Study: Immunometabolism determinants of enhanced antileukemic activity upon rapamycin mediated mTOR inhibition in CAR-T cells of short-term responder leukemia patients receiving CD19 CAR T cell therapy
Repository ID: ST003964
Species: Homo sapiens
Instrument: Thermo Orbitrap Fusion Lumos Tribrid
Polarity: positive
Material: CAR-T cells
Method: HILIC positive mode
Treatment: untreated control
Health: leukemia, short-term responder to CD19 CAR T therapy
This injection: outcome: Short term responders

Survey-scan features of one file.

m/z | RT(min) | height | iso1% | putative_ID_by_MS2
103.1310 | 4.90 | 3.2e6 | - |
102.1277 | 4.93 | 4.8e7 | - | C6H16N+
83.0603 | 4.93 | 2.2e6 | - |
130.1590 | 4.94 | 2.2e6 | - |
766.5743 | 4.95 | 2.1e6 | 55 | PC O-36:5, C44H80NO7P [M+H]+
86.0600 | 4.98 | 3.6e6 | - | C4H8NO+
102.1277 | 4.99 | 5.1e7 | 0 | C6H16N+
122.0964 | 4.99 | 4.7e6 | - | C8H12N+
796.6209 | 4.99 | 2.7e6 | - |
834.5999 | 4.99 | 2.6e6 | 51 | PC 40:6, C48H84NO8P [M+H]+
836.6148 | 4.99 | 2.4e6 | - |
124.0869 | 5.00 | 2.1e6 | - |
794.6053 | 5.02 | 2.0e6 | - | PC O-38:5, C46H84NO7P [M+H]+
124.0869 | 5.04 | 2.1e6 | - |
74.0964 | 5.07 | 1.1e7 | 5 |
122.0964 | 5.07 | 4.8e6 | - | C8H12N+
102.1277 | 5.09 | 5.1e7 | 7 | C6H16N+
130.1590 | 5.12 | 2.1e6 | - |
810.5999 | 5.13 | 1.2e7 | 49 | PC 38:4, C46H84NO8P [M+H]+
808.5847 | 5.13 | 7.6e6 | 53 |
102.1277 | 5.18 | 5.7e7 | 7 | C6H16N+
74.0964 | 5.18 | 1.2e7 | - |
103.1310 | 5.19 | 3.9e6 | - |
776.5585 | 5.19 | 2.5e6 | - | C45H79NO7P+
130.1590 | 5.19 | 2.1e6 | 14 |
769.5935 | 5.20 | 2.2e6 | 52 |
114.0661 | 5.24 | 1.6e7 | - |
768.5902 | 5.24 | 4.4e6 | - | PC O-36:4, C44H82NO7P [M+H]+
806.5693 | 5.24 | 2.2e6 | 53 | PC 38:6, C46H80NO8P [M+H]+
122.0964 | 5.25 | 4.9e6 | - | C8H12N+
813.6187 | 5.25 | 2.5e6 | - |
752.5582 | 5.28 | 5.4e6 | 47 |
778.5735 | 5.28 | 2.0e6 | 53 | C45H81NO7P+
812.6141 | 5.29 | 4.5e6 | - | PC 38:3, C46H86NO8P [M+H]+
744.5903 | 5.29 | 2.3e6 | 47 |
103.1310 | 5.30 | 3.5e6 | - |
130.1590 | 5.30 | 2.1e6 | - |
83.0603 | 5.30 | 2.0e6 | - |
782.5692 | 5.33 | 9.4e6 | 49 |
814.6305 | 5.33 | 3.7e6 | 48 | PC 38:2, C46H88NO8P [M+H]+
750.5425 | 5.34 | 3.7e6 | 46 | C43H77NO7P+
748.5273 | 5.35 | 3.3e6 | - |
122.0964 | 5.36 | 4.5e6 | - | C8H12N+
130.1590 | 5.37 | 2.1e6 | - |
86.0600 | 5.38 | 3.3e6 | - | C4H8NO+
137.0457 | 5.39 | 1.8e6 | - |
114.0662 | 5.41 | 2.1e7 | 5 |
83.0603 | 5.41 | 2.2e6 | - |
83.0603 | 5.44 | 2.1e6 | - |
146.1175 | 5.45 | 2.2e6 | - | C7H16NO2+
786.6001 | 5.46 | 2.4e7 | - | PC 36:2, C44H84NO8P [M+H]+
724.5275 | 5.46 | 6.5e6 | - | C41H74NO7P [M+H]+
125.1073 | 5.48 | 2.7e6 | - | C7H13N2+
124.0869 | 5.48 | 2.0e6 | - |
788.6145 | 5.48 | 1.7e7 | 42 | PC 36:1, C44H86NO8P [M+H]+
787.6037 | 5.48 | 1.2e7 | - |
725.5309 | 5.48 | 3.2e6 | - |
784.5839 | 5.49 | 6.9e6 | 48 |
86.0600 | 5.49 | 3.6e6 | - | C4H8NO+
130.1590 | 5.49 | 1.9e6 | - |
83.0603 | 5.53 | 2.4e6 | - |
124.0869 | 5.55 | 1.8e6 | - |
74.0964 | 5.56 | 1.4e7 | - |
746.6059 | 5.59 | 8.4e6 | - |
122.0964 | 5.59 | 5.1e6 | - | C8H12N+
125.1073 | 5.59 | 2.9e6 | - | C7H13N2+
130.1590 | 5.59 | 2.0e6 | - |
102.1278 | 5.60 | 2.7e7 | 6 | C6H16N+
86.0600 | 5.60 | 4.0e6 | - | C4H8NO+
137.0459 | 5.62 | 6.1e7 | - |
747.6093 | 5.63 | 3.9e6 | 37 |
758.5691 | 5.64 | 9.5e6 | 45 | PC 34:2, C42H80NO8P [M+H]+
718.5744 | 5.64 | 5.0e6 | - | PC O-32:1, C40H80NO7P [M+H]+
125.1072 | 5.64 | 2.8e6 | - | C7H13N2+
774.5996 | 5.64 | 2.7e6 | - |
146.9803 | 5.65 | 1.3e7 | - |
83.0603 | 5.65 | 2.2e6 | - |
137.0458 | 5.66 | 7.1e7 | 5 |
124.0869 | 5.67 | 1.8e6 | - |
760.5845 | 5.67 | 6.2e7 | 46 | PC 34:1, C42H82NO8P [M+H]+
83.0603 | 5.70 | 2.1e6 | 6 |
124.0869 | 5.71 | 2.0e6 | - |
86.0600 | 5.73 | 4.6e6 | - | C4H8NO+
763.5991 | 5.73 | 2.5e6 | - |
719.5778 | 5.74 | 2.3e6 | - |
792.5528 | 5.74 | 2.1e6 | 54 | C45H79NO8P+
130.1590 | 5.74 | 1.9e6 | - |
146.9803 | 5.79 | 1.9e7 | - |
83.0603 | 5.80 | 2.2e6 | - |
124.0869 | 5.81 | 2.1e6 | - |
732.5535 | 5.82 | 1.5e7 | - |
130.1590 | 5.82 | 2.1e6 | - |
733.5568 | 5.84 | 6.8e6 | - |
720.5894 | 5.84 | 4.5e6 | 44 | PC O-32:0, C40H82NO7P [M+H]+
125.1073 | 5.84 | 2.9e6 | - | C7H13N2+
768.5528 | 5.85 | 7.8e6 | 50 |
124.0869 | 5.85 | 2.1e6 | - |
83.0603 | 5.86 | 2.2e6 | - |
122.0964 | 5.88 | 4.9e6 | - | C8H12N+
734.5686 | 5.93 | 2.1e7 | 44 |
766.5371 | 5.93 | 2.0e6 | 51 | PE 38:5, C43H76NO8P [M+H]+
83.0603 | 5.95 | 2.3e6 | - |
702.5428 | 5.97 | 3.0e6 | - | C39H77NO7P+
125.1073 | 6.00 | 3.0e6 | - | C7H13N2+
122.0964 | 6.01 | 4.7e6 | - | C8H12N+
720.5531 | 6.02 | 2.6e6 | - | PC 31:0, C39H78NO8P [M+H]+
160.0604 | 6.03 | 2.1e6 | - | C6H10NO4+
124.0869 | 6.06 | 2.2e6 | - |
692.5585 | 6.06 | 3.7e6 | 44 | PC O-30:0, C38H78NO7P [M+H]+
125.1073 | 6.06 | 3.0e6 | - | C7H13N2+
83.0603 | 6.06 | 2.4e6 | - |
86.0600 | 6.07 | 6.5e6 | 6 | C4H8NO+
122.0964 | 6.07 | 4.5e6 | - | C8H12N+
130.1590 | 6.10 | 2.0e6 | - |
74.0964 | 6.13 | 1.7e7 | - |
706.5377 | 6.13 | 1.3e7 | 42 | PC 30:0, C38H76NO8P [M+H]+
125.1073 | 6.13 | 3.1e6 | - | C7H13N2+
770.5664 | 6.14 | 2.3e6 | - | C43H81NO8P+
74.0965 | 6.15 | 1.5e7 | - |
86.0600 | 6.18 | 5.5e6 | - | C4H8NO+
130.1590 | 6.19 | 2.0e6 | - |
124.0869 | 6.27 | 2.2e6 | - |
74.0964 | 6.28 | 1.7e7 | - |
122.0964 | 6.29 | 4.5e6 | - | C8H12N+
746.5686 | 6.36 | 9.9e6 | 42 |
744.5534 | 6.36 | 6.7e6 | 46 |
130.1590 | 6.36 | 1.9e6 | - |
103.1310 | 6.37 | 2.4e6 | - |
74.0964 | 6.40 | 1.8e7 | 5 |
102.1277 | 6.42 | 4.0e7 | - | C6H16N+
130.1590 | 6.42 | 2.1e6 | - |
124.0869 | 6.42 | 2.1e6 | - |
122.0964 | 6.44 | 4.4e6 | - | C8H12N+
103.1310 | 6.49 | 2.9e6 | - |
124.0869 | 6.52 | 2.1e6 | - |
74.0964 | 6.53 | 1.6e7 | - |
124.0869 | 6.59 | 2.0e6 | - |
144.9822 | 6.60 | 4.9e7 | - |
146.9803 | 6.60 | 2.2e7 | - |
111.0553 | 6.62 | 2.0e6 | 8 | C5H7N2O+
103.1310 | 6.64 | 3.0e6 | - |
718.5377 | 6.65 | 5.5e6 | 46 | C39H77NO8P+
122.0964 | 6.66 | 4.1e6 | - | C8H12N+
130.1590 | 6.66 | 2.0e6 | - |
124.0869 | 6.67 | 2.1e6 | - |
111.0552 | 6.67 | 1.9e6 | - | C5H7N2O+
74.0964 | 6.69 | 2.0e7 | - |
160.0604 | 6.69 | 3.6e6 | 8 | C6H10NO4+
86.0600 | 6.69 | 3.0e6 | - | C4H8NO+
103.1310 | 6.70 | 2.9e6 | - |
83.0603 | 6.74 | 2.2e6 | - |
111.0553 | 6.74 | 2.0e6 | - | C5H7N2O+
86.0600 | 6.76 | 2.7e6 | - | C4H8NO+
124.0869 | 6.77 | 2.2e6 | - |
102.1277 | 6.82 | 4.5e7 | 7 | C6H16N+
74.0964 | 6.82 | 2.2e7 | 5 |
130.1590 | 6.83 | 2.2e6 | - |
122.0964 | 6.86 | 3.9e6 | - | C8H12N+
124.0869 | 6.87 | 2.3e6 | - |
111.0553 | 6.92 | 2.0e6 | - | C5H7N2O+
103.1310 | 6.93 | 3.0e6 | - |
105.0658 | 6.93 | 2.2e6 | - | C3H9N2O2+
74.0964 | 6.95 | 1.8e7 | 5 |
124.0869 | 6.96 | 2.0e6 | - |
122.0964 | 6.96 | 3.5e6 | - |
124.0869 | 7.00 | 2.0e6 | - |
120.0808 | 7.03 | 2.7e6 | - |
158.1539 | 7.03 | 2.4e6 | 9 | C9H20NO+
74.0964 | 7.04 | 1.5e7 | - |
703.5744 | 7.06 | 1.0e7 | 43 |
105.0658 | 7.06 | 4.6e6 | 3 | C3H9N2O2+
87.0553 | 7.06 | 4.5e6 | 3 | C3H7N2O+
88.0505 | 7.07 | 2.0e6 | - |
103.1310 | 7.18 | 2.0e6 | - |
103.1310 | 7.23 | 1.7e6 | - |
87.0553 | 7.32 | 1.8e6 | 2 | C3H7N2O+
105.0658 | 7.32 | 1.7e6 | - | C3H9N2O2+
118.1226 | 7.37 | 1.1e7 | - | C6H16NO+
199.0012 | 7.40 | 4.2e6 | - |
146.9804 | 7.40 | 3.5e6 | - |
140.0019 | 7.40 | 1.8e6 | - |
181.0286 | 7.42 | 2.0e6 | - |
200.9966 | 7.42 | 1.7e6 | - |
186.2217 | 7.49 | 2.3e6 | - | C12H28N+
233.0545 | 7.53 | 3.1e6 | 8 |
74.0964 | 7.63 | 2.5e6 | - |
83.0603 | 7.83 | 1.8e6 | - |
74.0964 | 7.92 | 6.6e6 | 5 |
813.6839 | 7.97 | 1.1e7 | 51 | SM 42:2;O2, C47H93N2O6P [M+H]+
706.5933 | 7.99 | 2.3e6 | 24 |
787.6680 | 7.99 | 1.9e6 | 51 |
731.6056 | 8.04 | 2.4e6 | 47 | SM 36:1;O2, C41H83N2O6P [M+H]+
83.0603 | 8.05 | 2.2e6 | - |
74.0964 | 8.05 | 6.7e6 | 6 |
703.5745 | 8.06 | 6.6e7 | 44 |
184.0734 | 8.06 | 3.3e6 | 7 |
701.5590 | 8.06 | 2.6e6 | 45 | SM 34:2;O2, C39H77N2O6P [M+H]+
761.6274 | 8.06 | 2.2e6 | 50 |
78.1747 | 8.06 | 1.9e6 | - |
689.5591 | 8.07 | 1.7e6 | 39 |
675.5433 | 8.09 | 3.5e6 | 44 | SM 32:1;O2, C37H75N2O6P [M+H]+
179.0353 | 8.15 | 4.6e6 | 4 |
524.3708 | 8.27 | 3.8e6 | 27 | LPC 18:0, C26H54NO7P [M+H]+
74.0964 | 8.28 | 7.2e6 | 5 |
496.3397 | 8.33 | 2.6e6 | 26 | LPC 16:0, C24H50NO7P [M+H]+
627.5346 | 8.48 | 7.4e6 | 48 | C41H71O4+
104.1070 | 8.49 | 2.0e8 | 0 | Choline, C5H14NO [M]+
105.1101 | 8.49 | 1.1e7 | 2 |
629.5485 | 8.51 | 1.9e6 | 47 |
137.0458 | 8.54 | 1.0e7 | 5 |
269.0882 | 8.54 | 2.7e6 | 12 | C10H13N4O5+
605.5503 | 8.55 | 2.1e6 | 41 | C39H73O4+
74.0964 | 8.56 | 7.4e6 | 5 |
118.1226 | 8.67 | 2.6e6 | 7 | C6H16NO+
74.0965 | 8.72 | 4.9e6 | - |
713.0664 | 8.74 | 2.3e6 | 9 |
711.0696 | 8.74 | 2.0e6 | 10 |
104.1070 | 8.79 | 7.3e6 | 5 | Choline, C5H14NO [M]+
144.9822 | 8.80 | 2.3e7 | 4 |
74.0964 | 8.81 | 7.2e6 | 5 |
168.1131 | 8.84 | 2.4e6 | 8 | C8H14N3O+
118.1226 | 8.98 | 1.9e7 | 6 | C6H16NO+
86.0964 | 8.98 | 2.9e6 | 6 | C5H12N+
74.0964 | 9.02 | 2.8e6 | - |
144.9822 | 9.08 | 1.0e7 | - |
146.9803 | 9.13 | 4.4e6 | - |
144.9822 | 9.18 | 9.1e6 | - |
146.9803 | 9.19 | 4.2e6 | - |
118.0863 | 9.26 | 1.9e6 | - |
179.0353 | 9.39 | 3.2e6 | - |
158.1175 | 9.45 | 2.2e6 | 8 |
140.0019 | 9.53 | 2.1e6 | - |
181.0285 | 9.54 | 2.2e6 | - |
167.0896 | 9.63 | 1.6e8 | 9 |
166.0865 | 9.63 | 4.1e6 | - |
120.0808 | 9.63 | 1.9e6 | - |
121.0841 | 9.63 | 7.1e7 | 7 |
104.0576 | 9.63 | 9.1e6 | 7 |
371.1188 | 9.63 | 2.1e6 | 18 |
119.0685 | 9.63 | 2.1e6 | 11 |
118.0652 | 9.63 | 1.9e6 | - |
122.0874 | 9.68 | 4.2e6 | - |
132.1019 | 9.73 | 6.3e6 | 6 | C6H14NO2+
86.0964 | 9.73 | 2.4e6 | - | C5H12N+
118.0863 | 9.74 | 6.1e7 | 5 |
176.1394 | 9.74 | 3.8e6 | 7 |
144.9822 | 9.77 | 6.3e6 | - |
118.1226 | 9.77 | 4.3e6 | - | C6H16NO+
218.1387 | 9.80 | 7.3e6 | 10 |
269.0802 | 9.81 | 3.1e6 | 9 | C8H17N2O6S+
146.9803 | 9.81 | 2.9e6 | - |
106.0863 | 9.81 | 2.2e6 | - | Diethanolamine, C4H11NO2 [M+H]+
74.0964 | 9.82 | 1.8e6 | - |
112.8957 | 9.84 | 1.9e6 | - |
265.1118 | 9.85 | 6.8e6 | 12 | C12H17N4OS+
112.8957 | 9.88 | 2.4e6 | - |
136.9402 | 9.90 | 2.1e8 | 2 |
430.8712 | 9.90 | 4.3e7 | 9 |
528.8481 | 9.90 | 3.2e7 | 11 |
626.8251 | 9.90 | 1.5e7 | 15 |
724.8019 | 9.90 | 4.2e6 | 16 |
434.8678 | 9.90 | 2.1e6 | - |
416.8558 | 9.90 | 1.7e6 | - |
630.8220 | 9.90 | 1.7e6 | - |
234.9174 | 9.90 | 2.3e8 | 4 |
332.8944 | 9.90 | 2.1e8 | 7 |
318.8787 | 9.90 | 7.2e6 | 6 |
336.8903 | 9.90 | 6.5e6 | 9 |
238.9133 | 9.90 | 3.5e6 | 5 |
220.9017 | 9.90 | 2.7e6 | - |
532.8449 | 9.90 | 2.5e6 | 12 |
308.8500 | 9.90 | 1.7e6 | - |
822.7785 | 9.90 | 1.7e6 | 23 |
316.9204 | 9.93 | 2.6e6 | - |
208.0137 | 9.93 | 1.8e6 | - |
112.8957 | 9.94 | 2.5e6 | - |
218.9434 | 9.95 | 2.1e6 | - |
176.8754 | 9.97 | 2.2e6 | - |
118.0863 | 10.03 | 3.2e6 | 5 |
118.1226 | 10.03 | 2.3e6 | 7 | C6H16NO+
146.9804 | 10.11 | 2.5e6 | - |
106.0863 | 10.13 | 3.0e6 | 5 | Diethanolamine, C4H11NO2 [M+H]+
74.0964 | 10.13 | 1.9e6 | - |
106.0863 | 10.16 | 3.0e6 | 5 | Diethanolamine, C4H11NO2 [M+H]+
118.0863 | 10.16 | 2.0e6 | - |
144.9822 | 10.17 | 5.4e6 | - |
118.1226 | 10.17 | 2.0e6 | - | C6H16NO+
146.9804 | 10.20 | 2.4e6 | - |
106.0862 | 10.21 | 2.8e6 | - | Diethanolamine, C4H11NO2 [M+H]+
253.0854 | 10.22 | 8.2e6 | 9 | C8H17N2O5S+
291.0414 | 10.22 | 2.2e6 | 9 | C8H16KN2O5S+
74.0964 | 10.23 | 1.8e6 | - |
140.0019 | 10.27 | 2.2e6 | - |
106.0862 | 10.30 | 1.9e6 | - | Diethanolamine, C4H11NO2 [M+H]+
235.0748 | 10.31 | 9.5e6 | 8 | C8H15N2O4S+
273.0307 | 10.31 | 2.3e6 | 9 |
74.0964 | 10.31 | 1.9e6 | - |
118.1226 | 10.31 | 1.8e6 | - | C6H16NO+
257.0567 | 10.31 | 1.7e6 | 9 |
144.9821 | 10.32 | 5.5e6 | - |
146.9803 | 10.32 | 2.4e6 | - |
204.1230 | 10.34 | 1.5e7 | 10 | Acetylcarnitine, C9H17NO4 [M+H]+
140.0019 | 10.36 | 2.6e6 | - |
181.0285 | 10.36 | 2.5e6 | - |
199.0012 | 10.36 | 1.9e6 | - |
276.1013 | 10.37 | 3.5e6 | 10 | C10H18N3O4S+
146.9804 | 10.37 | 2.3e6 | - |
126.1365 | 10.40 | 2.0e7 | 6 |
131.1179 | 10.40 | 1.1e7 | 7 | 1-Piperazineethanol, C6H14N2O [M+H]+
80.1310 | 10.41 | 1.0e7 | 5 |
317.2116 | 10.41 | 3.4e6 | - |
170.1003 | 10.42 | 6.4e7 | 6 |
334.1065 | 10.42 | 5.5e7 | 9 |
252.1034 | 10.42 | 1.7e7 | 6 |
399.2144 | 10.42 | 3.9e6 | - |
284.9724 | 10.42 | 3.2e6 | - |
481.2173 | 10.42 | 3.1e6 | - |
416.1097 | 10.43 | 1.8e7 | 11 |
498.1125 | 10.43 | 1.6e7 | 16 |
580.1153 | 10.43 | 1.2e7 | 17 |
662.1185 | 10.43 | 5.3e6 | 22 |
744.1211 | 10.43 | 3.0e6 | - |
826.1244 | 10.43 | 1.9e6 | - |
500.9919 | 10.46 | 4.1e6 | - |
418.9892 | 10.48 | 5.3e6 | - |
336.9860 | 10.48 | 3.2e6 | - |
884.0203 | 10.48 | 2.3e6 | - |
172.9797 | 10.48 | 1.7e6 | - |
186.9954 | 10.49 | 6.2e8 | 5 |
104.9923 | 10.49 | 3.3e8 | 2 |
761.0161 | 10.49 | 3.6e7 | 18 |
843.0188 | 10.49 | 1.9e7 | 25 |
254.9829 | 10.49 | 1.4e7 | 8 |
720.0149 | 10.49 | 5.1e6 | - |
802.0177 | 10.49 | 4.9e6 | 21 |
638.5138 | 10.49 | 2.3e6 | 46 |
160.0345 | 10.49 | 2.2e6 | - |
324.0408 | 10.49 | 2.1e6 | - |
268.9986 | 10.50 | 1.4e9 | 7 |
351.0015 | 10.50 | 4.8e8 | 8 |
433.0046 | 10.50 | 4.5e8 | 11 |
515.0075 | 10.50 | 2.9e8 | 14 |
597.0108 | 10.50 | 1.4e8 | 15 |
679.0135 | 10.50 | 6.4e7 | 16 |
638.0122 | 10.50 | 6.8e6 | 16 |
582.9953 | 10.50 | 2.6e6 | - |
761.5180 | 10.50 | 2.6e6 | - |
597.5125 | 10.50 | 2.2e6 | - |
679.5153 | 10.50 | 2.0e6 | - |
178.2861 | 10.51 | 1.9e6 | - |
720.5164 | 10.52 | 1.7e6 | - |
497.9980 | 10.56 | 1.2e7 | 9 |
580.0009 | 10.56 | 8.6e6 | 14 |
662.0039 | 10.56 | 3.7e6 | - |
169.9858 | 10.57 | 4.3e7 | 2 |
333.9921 | 10.57 | 3.1e7 | 7 |
251.9890 | 10.57 | 2.1e7 | 4 |
415.9952 | 10.57 | 1.5e7 | 9 |
126.0220 | 10.58 | 5.5e7 | 2 | C2H7NO3S [M+H]+
148.0039 | 10.58 | 1.9e7 | 2 |
316.9826 | 10.58 | 5.7e6 | - |
398.9855 | 10.58 | 4.1e6 | 9 |
131.1179 | 10.58 | 2.9e6 | - | 1-Piperazineethanol, C6H14N2O [M+H]+
480.9883 | 10.58 | 2.7e6 | - |
562.9914 | 10.58 | 2.0e6 | - |
295.0008 | 10.58 | 1.7e6 | - |
284.9725 | 10.63 | 1.8e6 | 7 |
353.0106 | 10.67 | 4.0e6 | 14 |
271.0079 | 10.68 | 6.7e6 | 6 |
256.0169 | 10.68 | 1.8e6 | 8 |
189.0048 | 10.69 | 1.4e7 | 4 |
167.0229 | 10.70 | 3.0e7 | 4 |
333.0385 | 10.70 | 1.1e7 | 9 |
355.0203 | 10.70 | 6.5e6 | 9 |
174.0138 | 10.70 | 5.2e6 | 5 |
521.0356 | 10.70 | 2.1e6 | 13 |
311.0567 | 10.71 | 8.6e6 | 8 |
318.0475 | 10.71 | 2.7e6 | 10 |
499.0538 | 10.71 | 2.2e6 | 14 |
118.1226 | 10.75 | 1.7e6 | - | C6H16NO+
351.0015 | 10.79 | 7.4e6 | 10 |
433.0045 | 10.79 | 4.1e6 | 11 |
301.0344 | 10.84 | 1.8e6 | - |
167.0229 | 10.85 | 6.9e6 | 5 |
363.0648 | 10.85 | 3.8e6 | 5 |
341.0828 | 10.85 | 3.6e6 | 5 |
385.0467 | 10.85 | 2.4e6 | 6 |
197.0493 | 10.87 | 3.4e7 | - |
349.1272 | 10.87 | 9.9e6 | - |
371.1090 | 10.87 | 8.7e6 | - |
219.0313 | 10.87 | 8.3e6 | - |
393.0911 | 10.88 | 4.3e6 | - |
415.0731 | 10.88 | 2.4e6 | - |
457.1298 | 10.90 | 1.7e6 | - |
283.0700 | 10.92 | 1.5e7 | 9 |
521.1684 | 10.93 | 4.1e6 | 17 |
261.0880 | 10.93 | 2.3e8 | 8 | C8H18N2O4S [M+Na]+
277.0619 | 10.93 | 5.9e6 | 10 | C8H18N2O4S [M+K]+
499.1866 | 10.95 | 7.7e7 | 17 | C16H36N4NaO8S2+
737.2851 | 10.95 | 1.6e7 | 35 |
